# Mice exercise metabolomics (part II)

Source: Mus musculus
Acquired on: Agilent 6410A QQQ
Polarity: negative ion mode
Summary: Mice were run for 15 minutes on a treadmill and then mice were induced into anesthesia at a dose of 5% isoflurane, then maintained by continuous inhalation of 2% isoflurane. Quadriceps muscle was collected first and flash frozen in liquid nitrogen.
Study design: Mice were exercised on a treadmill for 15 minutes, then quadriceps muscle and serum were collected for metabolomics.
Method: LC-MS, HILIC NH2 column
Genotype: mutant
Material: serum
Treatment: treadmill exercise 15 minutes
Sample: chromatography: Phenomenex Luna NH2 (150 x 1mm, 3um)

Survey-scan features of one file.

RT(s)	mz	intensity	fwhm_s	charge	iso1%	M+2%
695	135.031	8.6e3	19	-	-	-
697	255.234	5.2e3	101	-	-	-
712	245.044	5.2e3	12	-	-	-
714	179.057	3.9e3	15	1	9	-
726	286.062	6.7e3	14	-	-	-
730	673.480	4.3e3	14	-	-	-
732	151.027	4.7e4	14	1	8	-
733	669.458	4.9e3	11	1	49	-
740	647.465	3.6e3	15	1	44	-
745	326.065	3.8e3	8	1	20	32
746	290.091	6.9e3	9	-	-	-
746	195.052	6.8e3	11	-	-	-
746	145.099	4.2e3	40	1	14	-
747	208.937	5.6e3	6	-	-	-
749	966.001	6.5e3	391	-	-	-
756	247.042	1.3e4	99	-	-	-
758	324.094	3.7e3	8	-	-	-
771	249.039	5.9e3	104	-	-	-
774	197.809	4.4e3	125	-	-	-
779	232.926	6.9e3	81	1	17	-
780	172.959	4.6e3	107	-	-	-
783	208.936	8.5e3	49	-	-	-
783	210.933	4.0e3	65	-	-	-
785	286.913	5.1e3	74	-	-	-
792	132.033	8.7e4	8	1	5	1
792	255.235	4.5e3	172	-	-	-
792	189.991	4.3e3	10	-	-	-
792	154.015	4.3e3	7	-	-	-
792	287.051	3.8e3	7	-	-	-
793	115.006	4.0e3	8	-	-	-
797	167.022	2.2e4	10	-	-	-
801	146.048	2.5e5	8	1	6	1
801	168.028	9.6e3	10	1	10	-
801	206.003	3.6e3	11	-	-	-
802	128.037	2.6e4	9	-	-	-
802	204.008	8.0e3	10	-	-	-
802	315.083	7.1e3	7	1	17	-
802	331.059	6.7e3	7	-	-	-
802	184.003	6.0e3	6	-	-	-
802	219.980	3.9e3	10	-	-	-
812	540.055	1.6e4	10	1	19	5
813	662.102	6.3e3	10	1	28	10
827	197.810	4.0e3	68	-	-	-
858	154.917	4.5e3	27	-	-	-
881	154.920	5.8e3	23	-	-	-
882	140.014	4.9e3	10	-	-	-
894	236.863	7.6e3	63	-	-	-
894	59.016	4.1e3	122	-	-	-
912	546.207	4.2e3	10	2	64	-
913	306.079	2.3e5	13	1	13	6
913	344.035	5.3e4	15	1	13	15
913	417.966	1.1e4	15	1	14	58
913	272.091	9.5e3	13	1	13	-
913	651.117	5.6e3	10	1	31	23
914	328.059	7.2e3	14	-	-	-
914	381.992	6.2e3	15	-	-	-
921	154.920	4.1e3	11	-	-	-
924	248.975	5.8e3	219	-	-	-
928	431.230	5.6e3	9	1	32	-
930	417.214	3.7e3	6	1	28	-
940	249.037	4.2e3	116	-	-	-
954	188.059	3.9e3	8	-	-	-
957	174.044	2.4e4	7	-	-	-
958	175.048	7.9e3	4	-	-	-
959	145.054	6.2e3	6	-	-	-
962	613.145	5.6e3	7	1	29	-
965	600.118	5.0e3	9	1	27	-
966	306.085	6.1e3	21	-	-	-
966	135.040	5.2e3	9	-	-	-
967	133.025	7.6e4	7	1	5	-
967	137.038	5.2e4	9	-	-	-
967	115.014	1.8e4	7	1	5	-
967	119.029	1.3e4	8	-	-	-
968	586.104	4.6e3	8	1	25	8
970	248.983	3.7e3	12	-	-	-
973	357.099	6.9e3	4	1	15	-
973	172.971	5.0e3	11	-	-	-
975	606.079	9.6e3	8	1	19	-
976	302.952	6.2e3	10	1	6	44
977	357.094	6.8e3	12	1	16	9
978	255.236	4.1e3	23	-	-	-
979	207.080	4.0e3	19	-	-	-
980	175.052	6.5e3	6	-	-	-
982	171.073	1.0e4	6	-	-	-
982	172.965	5.6e3	6	-	-	-
982	425.086	4.0e3	9	-	-	-
983	565.053	7.0e3	8	1	20	-
985	207.073	4.2e3	23	-	-	-
985	232.927	4.0e3	23	-	-	-
986	134.918	6.7e3	8	-	-	-
987	208.937	3.8e3	14	-	-	-
988	322.048	2.1e4	7	-	-	-
990	172.961	5.8e3	14	1	10	12
990	558.067	4.0e3	19	1	29	-
991	175.047	7.1e3	23	1	14	-
994	247.044	8.8e3	23	1	16	46
996	323.030	6.4e4	5	1	11	-
996	396.963	5.5e3	7	1	12	-
997	980.016	4.4e4	392	-	-	-
997	360.986	6.3e3	5	1	14	14
1005	989.240	1.1e4	12	-	-	-
1005	1190.755	5.2e3	8	-	-	-
1008	996.011	4.4e3	40	-	-	-
1009	1183.082	3.7e4	10	-	-	-
1009	1075.750	3.4e4	14	-	-	-
1009	1183.376	2.6e4	11	-	-	-
1009	1183.476	1.8e4	5	-	-	-
1009	1078.905	1.6e4	8	-	-	-
1009	992.316	4.4e3	7	-	-	-
1009	247.047	4.2e3	11	-	-	-
1010	1185.251	4.4e3	8	-	-	-
1011	1082.700	4.2e3	7	-	-	-
1013	1084.395	6.4e3	7	-	-	-
1014	1084.616	4.2e3	10	-	-	-
1015	1193.179	4.1e3	13	-	-	-
1017	134.927	5.2e3	54	-	-	-
1018	170.904	4.8e3	52	-	-	-
1020	255.235	3.8e3	90	-	-	-
1030	78.961	7.6e3	52	-	-	-
1035	450.839	4.8e3	43	-	-	-
1035	504.768	4.7e3	43	-	-	-
1038	368.836	1.1e4	45	-	-	-
1038	602.745	5.8e3	38	-	-	-
1039	334.880	7.6e3	38	-	-	-
1039	198.920	4.1e3	48	-	-	-
1041	216.930	9.4e3	48	-	-	-
1041	314.899	8.1e3	41	-	-	-
1041	352.861	5.0e3	47	-	-	-
1044	564.789	1.3e4	35	-	-	-
1045	330.881	3.5e4	38	-	-	-
1045	466.813	1.4e4	39	-	-	-
1045	700.721	6.2e3	34	-	-	-
1047	232.904	4.2e4	44	-	-	-
1047	96.971	1.6e4	44	-	-	-
1047	236.904	1.3e4	42	-	-	-
1047	254.915	9.2e3	41	-	-	-
1047	548.815	3.7e3	39	-	-	-
1048	174.949	2.1e4	51	-	-	-
1048	428.857	1.6e4	36	-	-	-
1048	214.894	8.4e3	46	-	-	-
1049	452.806	4.2e3	37	-	-	-
1049	332.880	3.7e3	41	-	-	-
1050	194.948	4.9e4	38	-	-	-
1050	176.938	4.0e4	38	-	-	-
1050	234.910	6.6e3	46	-	-	-
1059	611.145	5.1e4	6	1	28	16
1059	558.065	9.6e3	23	1	19	-
1059	305.067	4.8e3	7	2	29	-
1060	649.101	7.3e3	7	1	27	22
1061	497.985	4.1e3	7	1	16	14
1062	362.053	6.3e4	7	1	13	3
1062	134.898	1.1e4	6	-	-	-
1062	194.909	7.8e3	5	-	-	-
1062	306.078	6.1e3	13	-	-	-
1063	400.009	4.8e3	7	-	-	-
1067	232.926	9.7e3	10	1	16	-
1067	208.937	7.2e3	13	1	12	49
1069	247.045	6.6e3	11	-	-	-
1069	286.915	6.0e3	12	1	15	45
1070	154.946	4.0e3	16	1	10	-
1077	482.973	1.0e4	19	-	-	-
1077	458.929	6.8e3	28	-	-	-
1080	831.018	6.2e3	22	1	29	-
1080	442.955	4.0e3	17	-	-	-
1082	420.973	1.4e4	27	-	-	-
1082	422.966	7.8e3	28	1	16	-
1082	808.965	3.6e3	22	1	33	29
1083	445.018	3.1e4	23	1	15	-
1083	502.996	1.1e4	21	1	24	-
1084	806.978	4.1e3	23	-	-	-
1086	384.997	7.0e4	25	1	13	-
1086	504.985	5.4e3	20	1	19	13
1088	1119.045	1.7e4	16	1	37	27
1088	369.023	1.5e4	26	-	-	-
1088	770.999	1.0e4	22	-	-	-
1088	407.004	1.0e4	21	1	22	-
1088	558.065	6.5e3	21	-	-	-
1089	733.043	6.9e4	19	1	24	13
1089	425.018	3.0e4	19	1	19	10
1089	1103.071	7.9e3	17	1	40	24
1089	386.997	7.4e3	25	-	-	-
1090	1081.090	5.9e4	14	1	39	18
1090	755.042	9.5e3	17	1	32	15
1090	267.075	8.8e3	18	1	13	-
1090	211.003	8.8e3	21	1	8	-
1091	347.042	1.2e6	21	1	12	2
1091	695.089	4.6e5	14	1	24	6
1091	1043.134	1.0e5	12	1	36	12
1091	717.069	1.7e4	20	1	27	-
1091	135.033	1.6e4	21	1	7	-
1091	1065.116	1.3e4	15	1	41	21
1091	1062.109	4.4e3	12	2	83	-
1091	907.066	4.2e3	13	1	48	-
1093	651.132	6.4e4	7	1	25	6
1093	285.075	1.7e4	8	1	14	-
1094	303.085	3.9e4	8	1	13	-
1094	637.115	7.1e3	5	1	25	-
1095	289.070	1.8e4	6	1	12	-
1095	271.060	9.7e3	7	-	-	-
1095	405.000	5.7e3	27	-	-	-
1097	442.957	3.8e3	16	1	14	-
1098	306.078	4.0e3	20	1	20	-
1102	207.072	3.6e3	47	-	-	-
1108	232.927	1.2e4	17	1	14	-
1108	208.937	9.4e3	17	1	13	43
1108	286.914	6.3e3	18	-	-	-
1109	175.044	7.6e3	10	-	-	-
1110	247.043	7.1e3	17	1	15	45
1112	154.949	5.2e3	25	-	-	-
1117	197.042	4.4e4	11	-	-	-
1117	111.011	1.9e4	10	-	-	-
1118	191.023	2.8e5	11	1	7	2
1118	116.028	5.9e3	10	-	-	-
1118	411.079	4.6e3	12	1	22	9
1118	255.235	3.8e3	104	-	-	-
1120	294.996	1.8e4	13	1	14	6
1121	294.000	4.8e3	13	-	-	-
1129	129.021	1.2e4	7	1	5	-
1129	173.010	7.9e3	8	1	10	-
1129	207.071	4.1e3	36	-	-	-
1137	247.043	6.3e3	116	-	-	-
1150	208.937	1.2e4	27	-	-	-
1166	306.079	3.9e3	73	1	15	-
1167	426.024	9.0e4	8	1	13	3
1167	463.980	1.1e4	8	1	15	13
1167	448.005	5.0e3	8	-	-	-
1202	255.236	3.6e3	37	-	-	-
1211	154.948	6.0e3	8	-	-	-
1211	207.072	4.4e3	47	-	-	-
1220	154.949	6.9e3	31	-	-	-
1222	232.928	2.0e4	36	1	17	-
1222	286.914	1.2e4	112	-	-	-
1224	175.048	7.5e3	15	-	-	-
1226	210.933	6.8e3	130	-	-	-
1228	233.926	3.8e3	18	-	-	-
1230	207.076	4.0e3	13	-	-	-
1232	232.926	2.2e4	15	-	-	-
1232	208.937	1.4e4	89	1	12	44
1234	232.931	1.9e4	10	-	-	-
1234	154.954	6.8e3	10	-	-	-
1241	175.045	7.7e3	141	-	-	-
1244	288.912	6.3e3	146	-	-	-
1250	208.937	1.4e4	32	-	-	-
1258	172.960	1.4e4	155	-	-	-
1258	286.915	1.3e4	113	-	-	-
1260	232.927	2.0e4	32	1	17	-
1265	210.934	6.5e3	79	-	-	-
1269	207.072	4.4e3	32	-	-	-
1272	288.913	5.6e3	88	-	-	-
1282	172.963	1.4e4	7	-	-	-
1282	207.073	4.5e3	33	-	-	-
1287	208.936	1.3e4	8	-	-	-
1290	258.924	4.9e3	71	-	-	-
1293	288.914	5.1e3	6	-	-	-
1295	232.928	1.9e4	37	-	-	-
1295	175.047	7.6e3	52	-	-	-
1301	258.924	5.4e3	28	-	-	-
1308	154.953	7.5e3	8	-	-	-
1312	288.916	5.1e3	9	-	-	-
1319	208.942	1.3e4	11	-	-	-
1321	154.951	8.8e3	76	-	-	-
1326	258.927	5.0e3	11	-	-	-
1327	172.961	1.6e4	71	-	-	-
1328	207.072	4.9e3	38	-	-	-
1342	208.940	1.3e4	9	-	-	-
1347	258.924	5.9e3	28	-	-	-
1350	336.902	5.6e3	114	-	-	-
1351	175.046	8.3e3	37	-	-	-
1356	336.904	6.0e3	5	-	-	-
1356	288.916	4.7e3	5	-	-	-
1357	175.049	8.5e3	5	-	-	-
1367	288.913	5.0e3	32	-	-	-
1370	286.913	1.0e4	12	-	-	-
1376	207.074	5.2e3	14	-	-	-
1378	210.933	5.4e3	24	1	13	-
1378	312.910	3.9e3	17	-	-	-
1380	258.926	6.6e3	19	1	18	-
1382	312.911	4.0e3	12	-	-	-
1383	208.937	1.1e4	23	-	-	-
1387	175.045	8.9e3	32	-	-	-
1387	336.900	5.8e3	24	-	-	-
1388	207.071	4.5e3	8	-	-	-
1389	966.001	5.4e3	387	-	-	-
1391	258.922	6.9e3	8	-	-	-
1392	172.960	1.7e4	29	-	-	-
1392	981.019	1.0e4	387	-	-	-
1417	208.937	1.2e4	25	-	-	-
1417	312.910	4.3e3	42	-	-	-
1418	154.949	1.0e4	25	1	14	-
1421	336.902	6.5e3	44	-	-	-
1428	172.962	1.9e4	41	-	-	-
1434	258.925	7.9e3	37	-	-	-
1437	210.935	5.7e3	41	-	-	-
1440	232.928	1.8e4	41	-	-	-
1440	966.001	6.6e3	235	-	-	-
1447	312.909	4.1e3	12	1	29	-
1449	175.046	9.9e3	84	-	-	-
1457	258.924	7.4e3	30	-	-	-
1458	232.928	1.9e4	97	-	-	-
1463	286.915	1.1e4	84	1	15	-
1466	172.961	2.0e4	44	-	-	-
1471	208.938	1.2e4	61	1	14	-
1476	207.073	6.0e3	100	-	-	-
1486	258.926	7.6e3	17	-	-	-
1487	172.964	1.9e4	7	-	-	-
1487	312.913	4.5e3	10	-	-	-
1489	286.917	1.0e4	11	-	-	-
1496	207.071	5.7e3	14	-	-	-
1503	208.937	1.2e4	14	-	-	-
1517	154.952	1.1e4	48	-	-	-
1520	208.939	1.3e4	46	-	-	-
1521	172.961	2.0e4	48	-	-	-
1524	286.915	1.0e4	36	-	-	-
1528	172.964	2.0e4	8	-	-	-
1528	175.047	1.0e4	56	-	-	-
1528	258.928	7.2e3	8	-	-	-
1529	154.953	1.2e4	20	-	-	-
1533	288.913	5.4e3	123	-	-	-
1535	336.904	6.8e3	12	-	-	-
1542	336.902	7.3e3	162	-	-	-
1543	286.915	1.1e4	75	-	-	-
1544	247.046	3.7e3	37	-	-	-
1556	288.914	5.0e3	7	-	-	-
1560	154.949	1.1e4	12	-	-	-
1560	175.047	1.1e4	42	-	-	-
1568	247.048	3.8e3	8	1	15	-
1581	247.046	4.1e3	8	-	-	-
1582	312.911	4.8e3	113	-	-	-
1588	288.916	4.7e3	9	-	-	-
1594	258.925	8.8e3	113	-	-	-
1594	247.044	4.2e3	35	-	-	-
1597	175.046	1.2e4	33	1	13	6
1601	232.928	1.9e4	52	-	-	-
1602	207.073	7.9e3	98	-	-	-
1602	288.912	5.4e3	53	-	-	-
1614	210.937	8.3e3	28	1	12	-
1623	255.239	7.3e3	18	-	-	-
1623	265.154	6.6e3	10	-	-	-
1627	248.979	2.1e4	23	-	-	-
1628	232.931	2.0e4	35	-	-	-
1630	208.941	1.8e4	35	-	-	-
1635	286.918	1.2e4	35	-	-	-
1635	288.916	6.2e3	26	-	-	-
1637	255.242	4.5e3	6	-	-	-
1638	154.955	7.3e3	6	-	-	-
1644	232.929	1.8e4	61	-	-	-
1644	208.938	1.7e4	6	-	-	-
1646	247.048	7.4e3	38	-	-	-
1651	208.940	1.6e4	63	-	-	-
1674	255.237	5.3e3	37	-	-	-
1681	248.978	3.6e3	34	-	-	-
1690	207.072	1.0e4	8	-	-	-
1691	247.044	7.2e3	8	-	-	-
1696	247.046	8.1e3	55	-	-	-
1699	175.048	1.7e4	100	-	-	-
1702	255.239	5.6e3	26	-	-	-
1704	980.017	6.3e4	306	1	22	5
1704	955.973	2.7e4	53	-	-	-
1705	805.987	8.5e3	10	-	-	-
1706	210.941	6.5e3	7	-	-	-
1708	207.075	1.1e4	102	-	-	-
1715	172.960	8.9e3	7	-	-	-
1715	154.952	4.7e3	28	-	-	-
1716	288.913	4.6e3	20	-	-	-
1718	208.939	1.3e4	28	-	-	-
1719	286.914	7.9e3	7	-	-	-
1724	175.046	1.8e4	20	-	-	-
1724	247.046	8.4e3	23	-	-	-
1727	232.929	1.3e4	17	-	-	-
1727	210.936	5.8e3	20	-	-	-
1737	255.238	6.2e3	27	-	-	-
1737	210.938	4.9e3	6	-	-	-
1738	207.076	1.2e4	6	-	-	-
1746	208.938	1.3e4	95	-	-	-
1746	207.073	1.1e4	17	-	-	-
1747	172.960	7.9e3	12	-	-	-
1758	154.951	3.9e3	86	-	-	-
1759	288.913	3.7e3	68	-	-	-
1761	172.962	8.2e3	44	-	-	-
1771	249.041	4.0e3	61	-	-	-
1783	247.044	9.3e3	50	-	-	-
1787	207.073	1.2e4	31	-	-	-
1791	210.938	5.0e3	20	-	-	-
1796	172.961	7.0e3	92	-	-	-
1798	247.046	9.9e3	15	1	15	-
1827	175.046	1.8e4	115	-	-	-
1829	210.935	4.9e3	11	-	-	-
1832	249.042	4.4e3	16	-	-	-
1834	247.044	1.0e4	36	-	-	-
1847	210.935	4.8e3	77	-	-	-
1857	232.928	9.5e3	41	-	-	-
1862	207.073	1.2e4	73	-	-	-
1885	232.930	8.9e3	8	-	-	-
1899	232.928	9.3e3	50	-	-	-
1909	172.961	6.0e3	38	-	-	-
1930	247.044	1.1e4	86	1	15	-
1932	210.936	4.7e3	12	-	-	-
1944	210.934	5.3e3	64	-	-	-
1970	172.960	5.6e3	44	-	-	-
